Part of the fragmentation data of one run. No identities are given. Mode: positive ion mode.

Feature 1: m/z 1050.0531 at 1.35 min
strong (>30%): 922.013 923.000 1005.963
medium (5-30%): 527.135 559.774 622.713 705.676 710.827 758.837 770.008 786.956 849.846 883.122 903.984 923.260 923.997 982.633 990.839 995.972 996.008 1006.976 1009.939 1016.033 1024.967 1031.956 1047.934 1048.008
weak (<5%): 543.968 581.174 706.709 789.997 814.837 995.928 1007.945 1007.994 1014.976

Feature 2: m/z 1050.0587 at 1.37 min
strong (>30%): 922.010 923.018 1005.967
medium (5-30%): 264.905 492.168 531.081 547.476 570.996 616.705 619.123 667.805 691.771 709.169 713.692 715.626 717.945 727.910 780.584 812.885 815.057 815.826 816.536 855.984 869.007 874.927 877.307 924.041 997.912 1006.938 1008.023 1011.930 1012.042 1023.977 1024.965 1047.949 1048.015

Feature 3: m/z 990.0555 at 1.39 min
strong (>30%): 922.015
medium (5-30%): 207.098 396.166 425.128 427.844 496.863 510.501 539.980 603.879 609.087 625.015 635.863 641.690 644.722 668.017 690.201 693.419 701.163 704.834 718.810 720.604 742.812 752.612 757.810 764.631 810.864 813.456 816.049 918.720 924.727 925.004 944.007
weak (<5%): 542.831

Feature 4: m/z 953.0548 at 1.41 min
strong (>30%): 922.012
medium (5-30%): 276.084 347.925 427.024 435.513 442.982 451.494 452.974 460.493 480.484 480.996 507.504 516.497 556.591 573.122 618.166 698.557 728.686 734.808 736.062 748.608 758.066 789.990 839.631 851.981 902.015 915.747 922.916 923.004 940.987 941.220
weak (<5%): 541.964 708.117 780.758 864.963 903.004

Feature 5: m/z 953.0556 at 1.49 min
strong (>30%): 922.004
medium (5-30%): 366.723 394.033 415.949 426.481 428.364 467.110 482.470 482.696 482.930 483.252 570.700 573.992 589.635 712.844 750.579 782.714 789.998 796.602 829.987 923.013 926.435
weak (<5%): 482.755

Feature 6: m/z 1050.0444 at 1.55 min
strong (>30%): 922.010
medium (5-30%): 366.141 372.972 424.971 480.481 500.394 543.483 551.021 554.021 578.543 608.999 763.904 778.655 780.933 807.425 811.805 835.881 837.932 846.937 858.657 890.955 921.875 922.183 923.116 943.970 989.346 995.952 1005.984 1006.950 1023.976 1024.999
weak (<5%): 845.941 873.533 894.495 923.019 1014.936

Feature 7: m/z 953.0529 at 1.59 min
strong (>30%): 922.008 923.025
medium (5-30%): 396.471 442.989 480.483 498.495 554.826 630.958 680.657 682.894 700.208 711.139 789.980 832.119 851.983 856.852 881.965 902.007 924.020 937.738 941.457
weak (<5%): 289.138 343.947 500.594 502.758 545.951 566.764 622.973 644.625 688.768 694.907 695.252 712.140 763.925 774.289 940.989

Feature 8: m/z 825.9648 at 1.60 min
strong (>30%): 825.964
medium (5-30%): 222.093 576.885 693.947 822.016 823.017
weak (<5%): 231.981 252.872 310.926 398.800 440.994 463.942 487.343 509.031 513.898 523.934 525.077 556.880 568.864 581.929 624.925 630.811 642.180 694.924 711.094 727.745 801.194

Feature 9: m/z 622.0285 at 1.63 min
strong (>30%): 622.025
medium (5-30%): 289.939 373.972 427.139 429.968 454.936 478.027 492.848 537.944 540.014 546.881 565.982
weak (<5%): 218.075 281.045 359.150 393.979 438.323 452.840 455.979 469.824 477.989 479.005 494.805 508.083 523.147 558.017 604.260

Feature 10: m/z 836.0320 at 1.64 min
strong (>30%): 808.009 809.012 836.032
medium (5-30%): 400.821 463.073 518.766 518.833 538.978 559.972 566.290 572.778 598.626 606.679 629.681 642.817 642.945 644.537 644.909 655.973 664.970 666.713 675.977 676.013 686.728 705.729 705.797 711.140 717.027 723.893 790.045 808.181 809.875 810.019 812.976
weak (<5%): 656.870 833.955

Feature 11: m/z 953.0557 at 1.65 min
strong (>30%): 480.488 922.011
medium (5-30%): 298.939 361.157 395.480 428.239 442.479 445.837 451.483 480.438 480.984 490.004 498.483 498.858 507.652 673.796 676.794 677.959 686.672 695.775 696.707 707.629 730.178 744.841 745.026 800.837 815.068 818.171 840.945 865.961 893.778 902.012 902.063 923.016 940.971 949.979

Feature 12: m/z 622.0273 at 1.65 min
strong (>30%): 622.027
medium (5-30%): 248.079 266.993 288.931 320.751 322.898 339.221 352.226 393.962 394.047 414.975 417.006 431.987 467.202 470.993 476.007 477.982 497.013 529.752 540.020 558.011 559.012 559.175 602.110 606.794
weak (<5%): 310.932 541.733

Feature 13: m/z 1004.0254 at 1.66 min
strong (>30%): 943.988
medium (5-30%): 347.209 424.470 481.012 510.492 530.498 604.633 609.252 636.501 690.095 733.701 760.197 790.544 798.911 922.007 944.581 944.990
weak (<5%): 498.488 501.239 503.990 610.786 700.723 702.692 715.916 728.866 747.996 778.455 846.015 859.673 874.756 911.164 915.867 946.004 995.925 998.059 999.741

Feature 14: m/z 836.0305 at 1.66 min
strong (>30%): 807.995 809.013 836.038
medium (5-30%): 436.888 497.864 523.124 544.590 549.982 553.908 559.054 578.870 617.529 638.161 643.615 666.104 668.763 680.685 685.146 695.971 718.759 720.985 753.740 799.191
weak (<5%): 675.969

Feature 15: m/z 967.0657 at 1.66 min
strong (>30%): 922.008
medium (5-30%): 442.492 443.481 488.872 541.013 567.856 622.080 633.862 639.850 655.267 682.799 710.697 715.539 791.008 806.583 868.854 923.011
weak (<5%): 519.538 667.885 847.731 904.537 922.106

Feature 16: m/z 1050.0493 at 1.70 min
strong (>30%): 922.011 923.003 1005.970
medium (5-30%): 293.204 411.001 440.896 542.159 642.692 663.818 691.743 704.695 718.601 740.954 776.764 777.057 846.954 862.740 878.793 896.897 922.083 924.021 979.844 997.968 1006.976 1007.960 1008.966 1009.939 1013.034 1017.330 1023.972 1024.155 1025.001 1035.976 1038.897 1047.902 1047.998

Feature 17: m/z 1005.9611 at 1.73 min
strong (>30%): 943.997 1005.964
medium (5-30%): 196.055 548.043 576.962 586.776 658.814 838.573 922.005 922.058 945.009
weak (<5%): 524.737 568.730 585.512 617.979 680.782 690.776 700.779 735.635 762.698 763.691 769.647 769.947 829.988 845.928 846.983 867.973 881.978 895.960 922.121 922.993 927.530 939.295 944.158 944.182 945.982

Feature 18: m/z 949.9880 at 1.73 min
strong (>30%): 922.011 940.984 945.995
medium (5-30%): 208.053 247.092 247.126 390.396 481.484 498.493 498.997 632.743 638.950 649.919 690.615 708.731 778.759 786.376 786.797 808.007 809.767 821.778 841.767 870.037 899.451 902.987 908.898 919.599 922.100 923.016 923.042 941.455 941.531 941.987 944.985 947.004 949.978

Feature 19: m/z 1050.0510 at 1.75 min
strong (>30%): 921.997 1005.958
medium (5-30%): 254.946 367.285 376.925 468.709 679.338 694.810 701.843 738.604 742.671 746.930 758.657 762.170 780.801 791.959 794.515 838.802 857.093 858.782 882.752 900.831 922.097 922.986 923.997 927.758 928.700 943.987 981.953 998.901 1006.949 1011.907 1013.935 1014.957 1047.959 1047.999

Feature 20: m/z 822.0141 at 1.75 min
strong (>30%): 437.116 442.721 452.668 458.700 485.957 509.127 533.023 547.819 555.932 561.757 562.866 571.125 594.798 603.673 605.795 609.882 610.752 614.916 616.704 618.761 625.918 637.893 648.972 652.749 693.969 704.429 716.868 737.920
medium (5-30%): 814.357

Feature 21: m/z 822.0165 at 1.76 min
strong (>30%): 822.016
medium (5-30%): 257.031 371.013 375.157 380.952 387.799 416.957 448.118 448.735 458.691 460.990 498.932 514.685 518.843 552.904 559.877 561.999 562.964 584.542 590.830 603.758 606.756 612.730 622.137 645.020 645.182 674.155 680.757 693.949 763.069
weak (<5%): 809.066

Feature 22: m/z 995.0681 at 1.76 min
strong (>30%): 922.007 923.024
medium (5-30%): 387.405 396.981 564.933 648.911 674.130 692.844 719.794 732.861 756.830 768.571 769.914 775.798 831.899 870.904 881.966 883.920 900.869 923.987
weak (<5%): 431.026 459.880 636.837 734.840 736.476 856.652 880.587 893.946 922.114 922.447

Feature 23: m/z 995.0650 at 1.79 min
strong (>30%): 922.018 923.010
medium (5-30%): 341.193 341.234 489.353 538.023 541.761 600.828 635.014 643.739 652.874 673.647 704.586 719.833 783.757 836.025 845.661 860.944
weak (<5%): 605.821 668.679 728.706 751.008 770.866 772.484 803.864 846.708

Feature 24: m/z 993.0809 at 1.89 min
strong (>30%): 922.008
medium (5-30%): 291.192 310.776 530.022 695.000 697.232 714.789 773.015 801.840 803.603 854.762 882.029 923.002 924.012
weak (<5%): 629.187 645.671 660.698 820.988 859.005 880.107 881.872 921.484 922.350

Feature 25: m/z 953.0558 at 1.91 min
strong (>30%): 922.010
medium (5-30%): 406.369 417.433 433.486 451.478 486.091 492.105 507.493 592.732 618.975 640.659 656.482 656.827 667.000 685.211 729.006 731.926 760.736 776.606 780.788 798.766 822.739 846.042 903.025 905.960 922.995 923.059
weak (<5%): 704.010

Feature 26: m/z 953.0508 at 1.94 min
strong (>30%): 922.002
medium (5-30%): 339.981 351.203 371.305 395.482 424.470 433.478 442.472 451.496 489.476 498.506 578.797 604.948 620.179 622.872 626.475 627.503 648.716 677.992 740.661 788.671 790.983 851.976 864.967 899.964 916.035 922.732 923.010 924.009
weak (<5%): 483.752

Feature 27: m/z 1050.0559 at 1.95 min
strong (>30%): 921.995 1005.968
medium (5-30%): 527.719 534.540 640.123 670.258 755.723 761.838 771.705 785.278 845.022 881.958 885.947 890.764 922.978 943.984 959.955 995.971 1006.973 1007.090 1007.368 1013.943 1023.988 1026.028 1030.890 1031.921 1032.957 1040.331 1043.015 1047.870 1047.926 1048.002

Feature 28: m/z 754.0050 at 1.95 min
strong (>30%): 711.956
medium (5-30%): 277.844 327.192 355.912 366.951 435.908 442.842 449.450 461.924 462.800 496.192 510.964 516.653 518.894 522.834 528.862 541.194 547.244 588.736 636.808 695.645 704.991 712.945 713.963
weak (<5%): 632.991 680.127

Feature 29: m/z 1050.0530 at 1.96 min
strong (>30%): 922.010 1005.960 1048.001
medium (5-30%): 406.942 467.156 545.953 606.798 628.797 638.765 694.799 709.888 744.449 764.693 766.791 772.822 801.014 852.031 862.963 880.696 922.098 923.039 923.308 924.006 926.545 927.820 943.923 957.302 959.943 995.950 1006.971 1007.303 1007.970 1013.934 1024.012 1028.944 1028.987

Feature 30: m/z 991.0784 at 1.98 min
strong (>30%): 922.023
medium (5-30%): 495.948 587.959 591.731 626.869 676.691 689.810 692.681 695.747 726.545 754.755 793.126 805.682 853.738 858.921 875.739 890.613 923.005
weak (<5%): 772.034 794.961

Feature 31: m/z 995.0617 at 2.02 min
strong (>30%): 922.015
medium (5-30%): 413.199 531.494 543.953 545.862 559.060 583.175 686.748 714.575 750.725 922.916 923.022
weak (<5%): 458.022 584.648 660.829 668.868 688.820 697.055 816.381 848.861 866.037 924.026

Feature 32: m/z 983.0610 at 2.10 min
strong (>30%): 922.016
medium (5-30%): 480.496 508.841 662.320 855.797 923.020 924.009 943.997 944.309 944.991
weak (<5%): 449.990 450.912 526.953 556.794 569.737 579.876 613.686 632.680 640.939 643.965 677.960 696.993 718.663 742.616 745.523 750.685 771.669 808.837 829.970 833.138 836.024 839.844 848.847 921.894 944.068 980.046

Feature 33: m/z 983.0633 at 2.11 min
strong (>30%): 922.012
medium (5-30%): 239.112 272.052 287.956 526.501 566.875 661.833 671.929 795.505 851.621 898.007 923.004 924.011 943.982 944.025 944.978
weak (<5%): 571.162 600.705 642.770 712.825 733.654 835.005 860.889 865.868 915.792 922.150 922.252 924.115 925.025

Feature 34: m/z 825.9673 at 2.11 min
strong (>30%): 825.968
medium (5-30%): 229.000 317.782 346.983 347.024 374.799 470.792 474.840 507.762 515.995 522.697 541.019 547.830 590.530 591.940 612.642 612.882 620.906 628.870 632.997 665.638 683.855 687.786 693.994 712.571 732.339 806.443 822.017 823.941
weak (<5%): 809.034 823.015

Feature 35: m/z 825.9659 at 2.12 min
strong (>30%): 825.968
medium (5-30%): 322.024 822.013 823.045
weak (<5%): 307.142 362.972 369.910 430.808 464.322 490.919 502.119 510.692 520.790 535.843 538.812 576.939 577.980 583.192 588.976 589.621 599.949 604.947 614.780 628.810 628.914 632.963 633.709 634.990 639.123 684.670 688.667 693.938 739.711 743.997 774.017 821.898

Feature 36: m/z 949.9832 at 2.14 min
strong (>30%): 922.007 940.970 941.461 945.998
medium (5-30%): 389.001 524.749 590.856 594.688 626.908 647.989 708.777 710.699 727.668 728.737 737.698 786.809 827.972 848.345 880.266 901.999 902.992 909.903 923.049 941.124 941.865 941.978 944.980 945.032 946.970 947.046 948.014 949.992

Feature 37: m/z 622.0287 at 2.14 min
strong (>30%): 622.032
medium (5-30%): 254.921 393.960 415.972 422.941 460.866 463.786 469.176 498.906 516.753 540.001 545.241 558.014 559.024
weak (<5%): 247.003 291.933 386.833 413.971 475.949 501.001 531.297 562.140

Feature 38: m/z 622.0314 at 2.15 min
strong (>30%): 622.029
medium (5-30%): 268.938 334.861 380.968 429.229 446.872 449.034 540.017
weak (<5%): 298.818 339.111 369.993 386.918 413.994 436.830 457.985 478.887 480.350 481.165 505.195 512.096 518.003 558.008

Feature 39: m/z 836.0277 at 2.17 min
strong (>30%): 808.005 836.035
medium (5-30%): 219.110 273.145 327.034 356.071 417.815 422.824 446.685 464.981 495.264 527.962 563.966 577.863 578.833 582.973 607.297 615.083 623.051 644.651 645.139 645.699 675.971 682.737 688.701 720.882 809.005 810.020 810.684
weak (<5%): 530.812 640.816 720.787

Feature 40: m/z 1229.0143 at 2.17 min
strong (>30%): 1229.020
medium (5-30%): 164.982 291.195 328.961 524.151 709.456 741.556 788.669 806.658 832.940 873.729 874.713 922.020 928.731 938.934 944.002 945.010 959.936 960.296 1007.798 1082.718 1097.005 1105.646 1111.730 1188.589 1216.257
weak (<5%): 211.823 786.626 912.757 995.936 1014.965 1046.969 1069.969 1216.124

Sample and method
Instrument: maXis
Method: C18 reversed phase, ESI, maXis Q-TOF
Run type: blank
Data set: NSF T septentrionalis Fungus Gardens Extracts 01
